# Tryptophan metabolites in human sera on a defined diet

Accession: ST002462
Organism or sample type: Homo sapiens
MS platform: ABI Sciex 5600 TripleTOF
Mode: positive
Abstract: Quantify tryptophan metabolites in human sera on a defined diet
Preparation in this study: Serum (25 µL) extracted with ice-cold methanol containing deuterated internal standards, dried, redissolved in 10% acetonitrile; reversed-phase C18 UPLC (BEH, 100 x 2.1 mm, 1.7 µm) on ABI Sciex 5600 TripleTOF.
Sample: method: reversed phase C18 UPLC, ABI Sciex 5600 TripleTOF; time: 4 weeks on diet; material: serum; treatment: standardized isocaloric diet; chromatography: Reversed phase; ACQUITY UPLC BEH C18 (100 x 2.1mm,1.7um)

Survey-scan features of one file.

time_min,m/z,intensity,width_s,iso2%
6.40,157.098,1.4e2,23,-
6.40,128.981,1.3e2,16,-
6.40,144.080,1.3e2,11,-
6.40,139.126,1.3e2,18,-
6.40,270.310,1.3e2,64,-
6.40,190.050,1.2e2,18,-
6.40,122.974,1.2e2,18,-
6.40,104.017,1.0e2,62,-
6.40,171.165,8.7e1,30,-
6.40,104.080,8.1e1,21,-
6.40,223.120,8.1e1,16,-
6.40,371.363,8.0e1,21,-
6.40,102.022,7.6e1,25,-
6.40,191.958,6.9e1,14,-
6.40,125.976,6.6e1,25,-
6.40,67.032,4.8e1,25,-
6.44,179.125,3.5e2,12,-
6.44,151.126,3.2e2,14,-
6.44,358.242,1.1e2,12,-
6.44,138.000,6.1e1,23,-
6.44,115.098,5.4e1,39,-
6.44,102.962,4.8e1,25,-
6.44,150.143,4.8e1,18,-
6.44,185.003,4.6e1,37,-
6.48,153.071,1.2e2,30,-
6.48,83.055,9.2e1,23,-
6.48,305.193,8.8e1,11,-
6.52,171.014,3.4e2,9,-
6.52,113.117,1.1e2,28,-
6.52,243.198,8.6e1,14,-
6.67,267.153,1.4e2,16,-
6.67,182.980,8.7e1,34,-
6.71,300.180,8.9e2,21,-
6.71,173.098,8.7e2,12,-
6.71,239.116,8.3e2,9,-
6.71,146.073,4.8e2,9,-
6.71,109.110,3.4e2,21,-
6.71,205.109,3.3e2,37,-
6.71,421.293,2.8e2,9,-
6.71,281.168,1.6e2,14,-
6.71,271.182,1.4e2,18,-
6.71,195.140,1.2e2,23,-
6.71,311.183,1.2e2,18,-
6.71,222.135,1.1e2,7,-
6.71,367.344,1.1e2,23,-
6.71,413.316,8.1e1,14,-
6.71,225.281,7.8e1,18,-
6.71,218.047,6.8e1,28,-
6.75,158.133,8.5e2,7,-
6.75,226.041,6.7e2,9,-
6.75,260.064,4.1e2,9,-
6.75,327.115,2.9e2,14,-
6.75,181.104,2.0e2,21,-
6.75,210.066,1.5e2,9,-
6.75,245.163,1.4e2,16,-
6.75,237.137,1.2e2,16,-
6.75,127.087,1.0e2,32,-
6.75,150.141,7.1e1,18,-
6.75,116.080,5.9e1,28,-
6.75,223.153,5.0e1,18,-
6.79,183.120,5.2e2,7,-
6.79,208.153,3.9e2,16,-
6.79,137.109,2.9e2,14,-
6.79,186.168,2.8e2,18,-
6.79,355.149,2.1e2,14,-
6.79,227.155,2.0e2,11,-
6.79,182.101,1.9e2,23,-
6.79,165.107,1.7e2,14,-
6.79,119.096,1.6e2,18,-
6.79,261.156,1.4e2,14,-
6.79,221.139,1.2e2,21,-
6.79,143.047,1.1e2,30,-
6.79,361.225,1.0e2,14,-
6.79,383.340,9.0e1,25,-
6.79,158.170,5.0e1,18,-
6.83,155.122,7.9e2,11,-
6.83,126.973,3.4e2,21,-
6.83,94.973,1.6e2,57,-
6.83,230.129,1.2e2,28,-
6.83,249.217,1.1e2,28,-
6.83,75.950,4.1e1,30,-
6.86,167.124,8.9e2,7,-
6.86,347.245,8.5e2,14,-
6.86,186.077,8.1e2,21,-
6.86,254.008,6.6e2,9,-
6.86,98.969,6.3e2,25,-
6.86,124.976,6.2e2,48,-
6.86,186.975,5.9e2,11,-
6.86,145.943,5.7e2,18,-
6.86,236.194,5.5e2,51,-
6.86,218.994,5.1e2,7,-
6.86,313.180,4.2e2,9,-
6.86,126.975,4.0e2,32,-
6.86,97.975,3.9e2,21,-
6.86,245.955,3.8e2,9,-
6.86,213.139,3.7e2,14,-
6.86,118.097,3.3e2,21,-
6.86,93.077,3.1e2,14,-
6.86,187.077,2.7e2,14,-
6.86,239.262,2.6e2,18,-
6.86,279.125,2.5e2,18,-
6.86,100.083,2.4e2,11,-
6.86,219.199,2.4e2,37,-
6.86,193.986,2.4e2,9,-
6.86,99.977,2.4e2,34,-
6.86,120.091,2.3e2,9,-
6.86,151.090,2.2e2,11,-
6.86,107.095,2.0e2,11,-
6.86,141.000,2.0e2,16,-
6.86,341.134,1.9e2,21,-
6.86,122.975,1.9e2,21,-
6.86,279.153,1.8e2,11,-
6.86,171.097,1.7e2,28,-
6.86,209.103,1.7e2,11,-
6.86,101.973,1.7e2,14,-
6.86,127.050,1.6e2,57,-
6.86,130.098,1.6e2,16,-
6.86,128.981,1.6e2,30,-
6.86,218.131,1.6e2,7,-
6.86,102.962,1.5e2,11,-
6.86,355.113,1.5e2,21,-
6.86,85.948,1.5e2,21,-
6.86,207.123,1.4e2,30,-
6.86,126.067,1.4e2,18,-
6.86,113.045,1.4e2,16,-
6.86,147.128,1.4e2,16,-
6.86,158.099,1.3e2,18,-
6.86,83.056,1.3e2,14,-
6.86,155.019,1.3e2,14,-
6.86,303.918,1.1e2,21,-
6.86,99.957,1.1e2,18,-
6.86,125.072,1.1e2,16,-
6.86,132.015,1.1e2,16,-
6.86,79.061,9.3e1,14,-
6.86,243.913,9.3e1,23,-
6.86,132.113,9.1e1,18,-
6.86,202.128,8.5e1,11,-
6.86,105.079,8.1e1,25,-
6.86,135.958,7.7e1,21,-
6.86,200.094,7.4e1,39,-
6.86,255.263,6.3e1,25,-
6.90,195.932,5.2e2,16,-
6.90,113.973,3.7e2,48,-
6.90,141.972,3.2e2,23,-
6.90,267.149,3.0e2,14,-
6.90,156.981,1.8e2,39,-
6.90,195.119,1.6e2,16,-
6.90,103.965,6.7e1,41,-
6.90,139.052,6.5e1,53,-
6.94,352.353,6.9e2,23,-
6.94,208.966,4.4e2,14,-
6.94,190.952,3.6e2,11,-
6.94,251.213,3.4e2,11,-
6.94,371.298,2.6e2,16,-
6.94,277.250,2.5e2,156,-
6.94,140.106,2.3e2,28,-
6.94,279.192,2.2e2,14,-
6.94,131.980,1.7e2,21,-
6.94,249.137,1.7e2,14,-
6.94,269.167,1.6e2,23,-
6.94,384.349,1.5e2,21,-
6.94,170.135,1.4e2,25,-
6.94,392.335,1.2e2,21,-
6.94,211.128,1.1e2,21,-
6.94,90.953,1.1e2,21,-
6.94,185.944,9.4e1,16,-
6.94,235.158,8.8e1,16,-
6.94,100.940,8.4e1,14,-
6.94,225.983,8.0e1,9,-
6.94,121.075,6.7e1,18,-
6.94,136.126,6.7e1,11,-
6.94,64.002,6.0e1,25,-
6.94,83.946,5.2e1,23,-
6.98,241.095,7.4e2,16,-
6.98,193.105,1.9e2,30,-
6.98,157.101,1.1e2,46,-
6.98,135.058,5.3e1,32,-
7.02,125.979,1.2e2,32,-
7.02,87.949,7.9e1,87,-
7.02,68.998,7.2e1,44,-
7.02,98.068,6.2e1,23,-
7.02,153.069,5.4e1,23,-
7.06,149.059,1.3e2,9,-
7.09,153.142,2.7e2,12,-
7.09,135.130,1.5e2,23,-
7.13,85.001,7.4e1,41,-
7.13,197.934,3.8e1,18,-
7.13,163.127,3.3e1,16,-
7.17,128.962,6.7e2,11,-
7.17,114.981,4.0e2,21,-
7.17,209.140,3.8e2,14,-
7.17,239.115,3.5e2,11,-
7.17,229.167,3.4e2,9,-
7.17,97.973,3.3e2,28,-
7.17,199.115,3.2e2,34,-
7.17,100.965,3.1e2,48,-
7.17,171.119,3.1e2,11,-
7.17,197.138,2.9e2,11,-
7.17,95.093,2.8e2,14,-
7.17,130.062,2.8e2,34,-
7.17,158.018,2.4e2,11,-
7.17,123.066,2.3e2,60,-
7.17,208.052,2.2e2,7,-
7.17,117.970,2.2e2,25,-
7.17,369.291,2.1e2,7,-
7.17,210.067,2.1e2,16,-
7.17,220.205,2.0e2,11,-
7.17,351.344,1.9e2,32,-
7.17,165.106,1.8e2,14,-
7.17,154.103,1.8e2,16,-
7.17,140.001,1.8e2,23,-
7.17,86.102,1.6e2,11,-
7.17,172.114,1.6e2,16,-
7.17,128.080,1.6e2,30,-
7.17,99.052,1.4e2,11,-
7.17,110.970,1.4e2,44,-
7.17,116.984,1.4e2,30,-
7.17,265.136,1.4e2,18,-
7.17,104.018,1.3e2,14,-
7.17,137.072,1.2e2,16,-
7.17,138.000,1.1e2,18,-
7.17,82.019,1.0e2,7,-
7.17,218.951,9.8e1,23,-
7.17,97.072,9.8e1,37,-
7.17,104.079,9.6e1,32,-
7.17,91.512,9.5e1,21,-
7.17,70.997,9.3e1,37,-
7.17,74.065,7.7e1,44,-
7.17,191.956,7.6e1,25,-
7.17,102.021,7.2e1,21,-
7.17,147.126,6.7e1,14,-
7.17,70.071,6.5e1,7,-
7.17,172.009,6.0e1,25,-
7.21,132.056,3.5e2,11,-
7.25,391.279,4.9e2,16,-
7.25,238.168,3.3e2,16,-
7.25,293.168,1.9e2,23,-
7.25,315.210,1.4e2,14,-
7.25,144.080,9.3e1,18,-
7.25,329.198,9.2e1,32,-
7.25,212.151,9.0e1,14,-
7.32,328.260,8.5e2,7,-
7.32,355.275,6.8e2,7,-
7.32,156.117,3.4e2,9,-
7.32,226.206,2.5e2,21,-
7.32,336.169,1.4e2,53,-
7.32,244.217,8.7e1,12,-
7.32,230.126,7.8e1,21,-
7.32,125.997,6.9e1,28,-
7.36,253.171,6.6e2,12,-
7.36,269.167,2.7e2,18,-
7.36,187.081,1.2e2,46,-
7.36,155.017,7.3e1,16,-
7.40,155.121,9.0e2,12,-
7.40,109.110,8.2e2,9,-
7.40,143.120,8.0e2,7,-
7.40,253.134,4.4e2,12,-
7.40,351.195,3.6e2,28,-
7.40,158.132,3.6e2,14,-
7.40,175.132,3.3e2,12,-
7.40,371.145,2.9e2,21,-
7.40,93.077,2.3e2,7,-
7.40,251.154,2.3e2,11,-
7.40,140.082,2.2e2,16,-
7.40,220.136,2.2e2,30,-
7.40,137.109,2.2e2,12,-
7.40,79.060,1.7e2,18,-
7.40,186.241,1.4e2,14,-
7.40,155.098,1.3e2,9,-
7.40,235.123,9.5e1,12,-
7.40,115.950,7.8e1,41,-
7.44,157.101,8.8e2,14,-
7.44,151.090,5.5e2,14,-
7.44,335.166,4.8e2,16,-
7.44,111.090,3.7e2,14,-
7.44,167.087,2.4e2,16,-
7.44,157.137,1.3e2,16,-
7.44,295.187,1.2e2,16,-
7.44,167.123,8.4e1,18,-
7.44,358.241,7.0e1,28,-
7.48,299.182,6.1e2,14,-
7.48,310.238,3.7e2,21,-
7.48,123.128,3.2e2,7,-
7.48,179.124,2.2e2,28,-
7.48,237.175,1.9e2,18,-
7.48,261.158,1.4e2,21,-
7.48,137.075,7.1e1,18,-
7.52,278.228,7.2e2,16,-
7.52,214.474,1.7e2,11,-
7.52,225.282,1.4e2,25,-
7.52,225.138,1.2e2,18,-
7.59,158.133,7.1e2,9,-
7.59,435.310,4.6e2,11,-
7.59,177.106,1.8e2,18,-
7.59,146.074,1.7e2,16,-
7.59,383.340,1.4e2,34,-
7.59,371.359,1.4e2,16,-
7.59,367.342,1.0e2,44,-
7.59,367.188,9.8e1,18,-
7.59,366.268,8.8e1,23,-
7.59,278.253,8.3e1,30,-
7.59,256.293,5.7e1,18,-
7.63,226.166,3.8e2,14,-
7.63,151.126,3.2e2,18,-
7.63,133.113,2.7e2,16,-
7.63,339.279,2.1e2,21,-
7.63,235.195,1.9e2,16,-
7.63,98.992,1.6e2,34,-
7.63,294.204,1.1e2,16,-
7.63,200.097,9.7e1,14,-
7.63,112.086,8.7e1,11,-
7.63,85.072,8.4e1,28,-
7.63,384.344,7.6e1,28,-
7.63,197.100,7.0e1,23,-
7.63,271.294,6.9e1,11,-
7.63,171.165,6.1e1,21,-
7.67,123.091,8.2e2,18,-
7.67,109.110,7.8e2,9,-
7.67,151.091,5.0e2,9,-
7.67,361.263,4.6e2,16,-
7.67,95.093,4.2e2,9,-
7.67,141.104,3.8e2,9,-
7.67,81.076,2.6e2,25,-
7.67,163.091,9.3e1,94,-
7.71,188.088,2.5e2,30,-
7.71,157.982,2.3e2,16,-
7.71,195.157,1.7e2,14,-
7.71,171.014,1.5e2,12,-
7.71,138.991,1.4e2,16,-
7.71,178.141,9.6e1,16,-
7.71,177.072,9.6e1,25,-
7.71,103.964,9.2e1,53,-
7.71,140.000,8.6e1,16,-
7.71,113.114,7.7e1,12,-
7.75,183.095,2.4e2,16,-
7.75,71.934,2.2e2,74,-
7.75,125.976,9.3e1,48,-
7.75,68.998,7.9e1,101,-
7.75,262.885,6.2e1,25,-
7.78,332.281,7.7e2,11,-
7.78,217.129,5.2e2,18,-
7.78,279.153,4.1e2,18,-
7.78,198.168,3.9e2,7,-
7.78,131.980,1.8e2,11,-
7.78,234.007,1.6e2,23,-
7.78,126.066,1.6e2,55,-
7.78,207.125,1.5e2,21,-
7.78,53.847,1.3e2,85,-
7.78,72.086,8.9e1,16,-
7.82,256.187,1.2e2,14,-
7.82,135.092,7.5e1,11,-
7.86,259.182,8.9e2,18,-
7.86,139.125,7.9e2,14,-
7.86,311.182,3.9e2,11,-
7.86,170.134,3.0e2,11,-
7.86,121.112,2.3e2,16,-
7.86,261.160,1.8e2,16,-
7.86,479.342,1.8e2,14,-
7.86,253.169,1.3e2,25,-
7.86,199.116,1.2e2,53,-
7.86,393.344,9.5e1,16,-
7.86,161.112,9.0e1,44,-
7.86,111.053,6.9e1,16,-
7.86,156.119,5.9e1,39,-
7.86,86.103,5.8e1,136,-
7.86,184.903,5.6e1,16,-
7.86,245.153,5.5e1,14,-
7.90,120.091,1.4e2,57,-
7.90,193.178,6.7e1,21,-
7.94,251.154,1.8e2,11,-
7.94,85.947,9.3e1,74,-
7.94,217.883,6.2e1,23,-
7.94,101.949,5.8e1,21,-
7.98,124.976,6.3e2,41,-
7.98,229.167,3.2e2,18,-
7.98,279.125,2.6e2,9,-
7.98,171.166,2.5e2,16,-
7.98,269.213,2.4e2,23,-
7.98,203.075,1.7e2,37,-
7.98,258.915,1.6e2,14,-
7.98,108.054,1.5e2,16,-
7.98,275.921,1.3e2,28,-
7.98,167.934,1.3e2,87,-
7.98,413.310,1.3e2,12,-
7.98,115.949,1.2e2,32,-
7.98,211.191,1.2e2,16,-
8.01,149.073,1.9e2,11,-
8.01,228.220,1.7e2,23,-
8.01,297.252,1.4e2,14,-
8.01,223.119,1.2e2,32,-
8.01,143.048,1.2e2,14,-
8.01,351.347,1.0e2,16,-
8.01,181.105,1.0e2,32,-
8.01,225.983,7.1e1,21,-
8.01,113.070,6.6e1,32,-
8.01,96.052,5.5e1,30,-
8.01,56.015,4.5e1,21,-
8.05,405.294,6.3e2,21,-
8.05,233.104,4.8e2,14,-
8.05,217.128,3.9e2,23,-
